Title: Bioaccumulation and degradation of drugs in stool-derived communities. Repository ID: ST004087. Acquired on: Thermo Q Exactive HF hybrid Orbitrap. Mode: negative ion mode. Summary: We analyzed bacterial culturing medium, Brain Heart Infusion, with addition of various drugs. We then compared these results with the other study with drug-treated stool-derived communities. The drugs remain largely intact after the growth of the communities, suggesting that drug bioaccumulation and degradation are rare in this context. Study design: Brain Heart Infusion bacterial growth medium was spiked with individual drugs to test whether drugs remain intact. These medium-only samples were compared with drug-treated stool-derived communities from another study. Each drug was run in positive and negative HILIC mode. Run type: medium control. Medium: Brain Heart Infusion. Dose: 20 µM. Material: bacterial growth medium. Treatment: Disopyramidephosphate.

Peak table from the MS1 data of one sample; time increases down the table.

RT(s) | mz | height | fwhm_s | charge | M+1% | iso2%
144 | 120.037 | 8.7e5 | 2 | - | - | -
144 | 356.183 | 8.6e5 | 3 | 1 | 18 | -
144 | 201.124 | 6.9e5 | 2 | - | - | -
144 | 819.427 | 6.2e5 | 2 | 1 | 46 | -
144 | 273.088 | 5.4e5 | 2 | - | - | -
144 | 399.164 | 4.2e5 | 2 | - | - | -
144 | 324.193 | 4.2e5 | 3 | - | - | -
144 | 283.069 | 4.1e5 | 2 | - | - | -
144 | 387.150 | 3.8e5 | 2 | - | - | -
144 | 453.236 | 3.7e5 | 2 | - | - | -
144 | 521.277 | 2.4e5 | 2 | - | - | -
144 | 634.329 | 2.1e5 | 4 | - | - | -
144 | 211.072 | 2.0e5 | 3 | - | - | -
144 | 246.088 | 1.7e5 | 1 | - | - | -
144 | 264.055 | 1.7e5 | 3 | - | - | -
144 | 159.029 | 1.5e5 | 6 | - | - | -
144 | 452.215 | 1.3e5 | 3 | - | - | -
144 | 102.055 | 1.3e5 | 2 | - | - | -
144 | 241.094 | 5.5e5 | 4 | - | - | -
144 | 393.200 | 3.6e5 | 2 | - | - | -
144 | 367.154 | 2.2e5 | 2 | - | - | -
144 | 525.304 | 2.0e5 | 3 | - | - | -
144 | 152.048 | 1.7e5 | 2 | - | - | -
144 | 226.131 | 6.9e5 | 2 | - | - | -
144 | 534.297 | 4.1e5 | 2 | - | - | -
144 | 514.325 | 1.8e5 | 3 | - | - | -
144 | 420.235 | 1.5e5 | 2 | - | - | -
145 | 573.362 | 1.3e6 | 2 | 1 | 29 | -
145 | 502.325 | 1.0e6 | 2 | - | - | -
145 | 633.326 | 4.5e5 | 4 | - | - | -
145 | 137.986 | 2.5e5 | 3 | - | - | -
145 | 253.119 | 1.5e5 | 4 | - | - | -
145 | 272.137 | 1.4e5 | 2 | - | - | -
145 | 71.545 | 1.3e5 | 3 | - | - | -
145 | 310.078 | 8.9e5 | 3 | 1 | 10 | -
145 | 728.346 | 7.2e5 | 2 | 1 | 41 | -
145 | 417.199 | 3.9e5 | 2 | - | - | -
145 | 335.183 | 3.6e5 | 2 | - | - | -
145 | 157.061 | 3.3e5 | 3 | - | - | -
145 | 431.287 | 3.0e5 | 2 | - | - | -
145 | 100.003 | 2.1e5 | 3 | - | - | -
145 | 329.133 | 2.1e5 | 2 | - | - | -
145 | 368.120 | 1.9e5 | 5 | - | - | -
145 | 71.544 | 1.4e5 | 3 | - | - | -
145 | 242.187 | 1.3e5 | 2 | - | - | -
146 | 219.044 | 7.4e5 | 3 | - | - | -
146 | 202.072 | 5.4e5 | 5 | 1 | 9 | -
146 | 349.173 | 2.6e5 | 3 | - | - | -
146 | 516.250 | 2.4e5 | 3 | - | - | -
146 | 447.246 | 2.0e5 | 2 | - | - | -
146 | 251.117 | 1.9e5 | 2 | - | - | -
146 | 96.969 | 1.7e5 | 8 | - | - | -
146 | 374.087 | 1.6e5 | 2 | - | - | -
146 | 337.125 | 1.4e5 | 3 | - | - | -
146 | 320.076 | 1.3e5 | 2 | - | - | -
146 | 387.225 | 8.0e5 | 3 | 1 | 16 | -
146 | 146.045 | 6.8e5 | 3 | - | - | -
146 | 241.083 | 3.4e5 | 3 | - | - | -
146 | 513.304 | 3.1e5 | 2 | - | - | -
146 | 370.136 | 2.7e5 | 4 | - | - | -
146 | 147.029 | 2.3e5 | 3 | - | - | -
146 | 399.108 | 2.2e5 | 2 | - | - | -
146 | 326.109 | 1.8e5 | 2 | - | - | -
146 | 232.082 | 1.8e5 | 3 | - | - | -
146 | 126.055 | 1.5e5 | 3 | - | - | -
146 | 232.005 | 1.4e5 | 2 | - | - | -
147 | 277.119 | 6.9e5 | 3 | 1 | 17 | -
147 | 355.162 | 6.9e5 | 2 | 1 | 17 | -
147 | 448.230 | 6.5e5 | 3 | 1 | 20 | -
147 | 293.974 | 6.3e5 | 3 | - | - | -
147 | 274.120 | 3.5e5 | 3 | - | - | -
147 | 98.024 | 3.4e5 | 3 | - | - | -
147 | 397.020 | 3.3e5 | 2 | - | - | -
147 | 369.178 | 3.1e5 | 5 | - | - | -
147 | 343.199 | 3.1e5 | 6 | - | - | -
147 | 273.088 | 2.7e5 | 2 | - | - | -
147 | 371.230 | 2.4e5 | 4 | - | - | -
147 | 237.099 | 2.3e5 | 4 | - | - | -
147 | 272.125 | 2.1e5 | 3 | - | - | -
147 | 243.099 | 1.9e5 | 3 | - | - | -
147 | 185.093 | 1.9e5 | 3 | - | - | -
147 | 357.215 | 1.8e5 | 5 | - | - | -
147 | 391.139 | 1.8e5 | 2 | - | - | -
147 | 273.109 | 1.8e5 | 3 | - | - | -
147 | 284.045 | 1.6e5 | 4 | - | - | -
147 | 283.945 | 1.3e5 | 2 | - | - | -
147 | 287.125 | 1.0e6 | 2 | 1 | 9 | -
147 | 61.987 | 7.9e5 | 4 | - | - | -
147 | 301.141 | 6.1e5 | 3 | - | - | -
147 | 302.136 | 6.0e5 | 3 | - | - | -
147 | 259.049 | 5.9e5 | 3 | - | - | -
147 | 191.019 | 5.7e5 | 3 | - | - | -
147 | 304.133 | 4.6e5 | 2 | 1 | 17 | -
147 | 78.985 | 4.1e5 | 2 | - | - | -
147 | 176.002 | 4.1e5 | 3 | - | - | -
147 | 201.051 | 3.7e5 | 5 | - | - | -
147 | 351.060 | 3.2e5 | 2 | - | - | -
147 | 156.093 | 3.2e5 | 3 | - | - | -
147 | 617.276 | 3.1e5 | 2 | - | - | -
147 | 219.077 | 3.1e5 | 2 | - | - | -
